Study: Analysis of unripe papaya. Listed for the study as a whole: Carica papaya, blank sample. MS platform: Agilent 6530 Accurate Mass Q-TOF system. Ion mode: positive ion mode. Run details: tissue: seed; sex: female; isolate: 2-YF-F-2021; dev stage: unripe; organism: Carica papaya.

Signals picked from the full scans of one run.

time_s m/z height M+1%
111 306.947 4.0e3 -
111 462.938 1.0e4 11
111 546.898 8.6e3 16
111 476.954 4.8e3 -
111 560.914 4.1e3 -
111 208.971 1.2e5 5
111 222.986 2.9e4 7
111 632.948 4.0e3 -
112 378.979 7.2e4 11
112 392.994 2.8e4 -
112 548.987 1.4e4 19
112 563.003 1.1e4 20
112 262.067 1.0e4 10
112 394.993 7.2e3 14
112 733.012 6.2e3 -
112 718.997 6.1e3 -
112 192.997 4.3e3 -
112 363.004 4.0e3 -
112 171.015 5.2e4 6
112 222.027 5.1e3 -
112 185.031 7.4e4 6
112 162.074 4.5e4 8
112 180.085 3.0e4 8
113 287.082 7.8e3 -
113 167.020 7.3e3 -
113 342.136 3.4e4 -
113 224.110 1.6e4 11
113 333.063 1.5e4 17
113 304.148 5.4e3 -
113 433.149 8.9e3 33
113 206.100 5.5e3 14
113 419.134 5.3e3 40
113 319.031 4.6e3 -
114 74.024 1.3e4 5
114 447.165 7.3e3 -
114 343.138 4.9e3 -
114 133.060 8.2e5 -
114 134.060 4.6e4 14
114 301.097 7.9e3 -
114 449.140 4.2e3 -
114 87.055 5.5e4 -
114 88.042 9.1e3 -
114 104.106 7.0e3 -
114 284.078 4.1e3 18
114 116.033 4.3e4 6
114 184.071 3.0e4 -
114 347.079 8.8e3 -
114 220.080 4.6e3 -
115 243.181 1.8e4 13
115 259.090 9.7e3 -
115 463.148 6.4e3 -
115 84.044 5.8e4 -
115 147.075 1.8e6 -
115 295.111 7.4e4 14
115 149.079 1.6e4 -
115 277.102 1.6e4 -
115 101.070 1.0e4 -
116 130.049 1.1e6 6
116 315.112 5.7e3 -
116 258.108 6.5e3 -
116 268.102 5.2e3 -
116 347.073 4.7e3 -
116 739.253 4.4e3 35
116 148.075 1.4e5 -
116 74.059 5.9e3 -
116 203.148 4.4e3 14
117 335.089 3.9e3 -
117 120.064 3.5e4 6
118 309.127 1.7e5 -
118 291.116 1.4e4 -
118 262.101 8.9e3 -
118 609.132 4.6e3 44
118 149.072 1.4e4 -
118 511.157 8.6e3 44
118 513.137 3.8e3 29
118 497.141 1.2e4 39
118 310.126 2.8e4 -
118 529.092 4.1e3 -
119 252.106 6.3e3 -
119 489.188 4.2e3 -
119 282.586 3.9e3 -
119 292.110 3.8e3 -
119 234.096 4.2e3 -
119 475.173 1.7e5 -
119 148.065 1.4e5 -
119 266.121 9.5e4 11
119 282.106 1.6e4 -
119 264.103 3.9e3 -
119 476.168 5.4e4 23
119 432.167 1.4e4 21
119 248.110 1.2e4 -
119 707.202 6.6e3 44
120 279.116 7.0e3 -
120 446.182 1.2e4 19
120 448.163 9.2e3 -
120 805.174 7.2e3 -
120 192.054 6.6e3 -
120 490.172 6.2e4 19
120 462.178 2.0e4 23
120 129.064 9.2e3 -
121 219.024 1.1e4 -
121 383.078 7.6e3 -
121 739.153 5.1e3 38
121 381.076 6.7e4 -
121 290.078 5.6e3 -
121 637.224 4.6e3 -
121 276.116 2.3e4 -
121 198.095 2.4e4 -
122 180.085 3.5e4 -
122 541.638 5.0e3 23
122 525.161 3.2e4 -
122 696.218 3.1e4 47
122 712.193 1.1e4 59
122 382.079 9.4e3 -
122 204.085 9.0e3 -
122 271.078 5.3e3 -
122 99.043 4.8e3 -
122 85.028 2.3e4 -
122 325.110 6.3e4 14
122 127.038 5.0e4 8
122 145.048 3.8e4 8
122 163.059 2.9e4 -
122 704.207 1.4e4 57
122 365.101 8.9e3 17
122 522.197 8.0e3 -
122 867.274 7.5e3 81
122 205.113 5.0e3 -
122 543.128 3.8e3 -
123 138.054 8.9e5 8
123 360.147 1.9e5 14
123 343.120 2.5e4 17
123 696.719 2.2e4 67
123 289.087 1.9e4 -
123 275.100 1.5e4 -
123 160.095 8.3e3 -
123 307.099 7.9e3 22
123 97.028 7.8e3 6
123 69.034 7.6e3 -
123 363.110 3.8e3 -
123 525.663 1.7e4 65
123 362.094 1.2e4 38
123 259.082 9.9e3 -
123 177.060 6.4e3 13
123 161.091 4.8e3 -
123 354.105 2.6e4 43
123 458.182 1.7e4 20
123 533.150 1.4e4 40
123 541.137 1.1e4 35
123 370.080 6.6e3 -
123 274.082 5.7e3 -
123 203.047 4.3e3 -
124 116.070 3.2e5 6
124 70.065 3.6e4 6
124 273.082 2.1e4 40
124 147.021 2.5e4 -
124 162.076 5.1e3 -
125 281.069 1.0e4 24
125 282.089 5.4e3 -
125 200.043 4.6e3 -
126 183.049 9.1e3 -
126 134.080 4.4e4 -
126 112.074 1.7e4 -
126 129.100 6.0e3 -
126 411.093 4.2e3 29
126 175.106 5.3e5 8
126 162.074 4.9e3 -
127 463.064 4.1e3 -
128 278.120 1.2e4 -
128 131.116 8.9e3 10
129 337.157 2.3e4 -
129 244.091 4.1e3 -
130 296.131 1.7e4 -
130 193.068 6.9e3 -
131 150.076 1.1e4 -
131 256.079 7.5e3 16
131 506.167 5.9e3 20
132 189.037 5.2e3 -
132 269.111 3.8e3 -
132 174.075 1.8e4 -
132 249.046 4.0e3 -
133 242.085 1.0e4 12
133 224.075 6.5e3 -
133 305.132 2.0e4 16
134 263.014 6.7e3 -
134 212.110 5.1e3 -
135 161.039 4.4e3 -
136 110.008 5.8e3 -
137 136.060 6.8e4 8
137 141.957 7.9e3 9
137 158.966 4.1e3 -
137 249.069 2.2e4 11
137 291.126 3.8e3 -
138 152.055 2.8e4 -
139 216.120 1.6e4 -
139 408.095 5.0e3 -
139 502.111 1.7e4 -
139 207.147 4.1e3 17
139 391.069 3.8e3 21
139 280.136 1.2e5 14
139 262.126 3.5e4 -
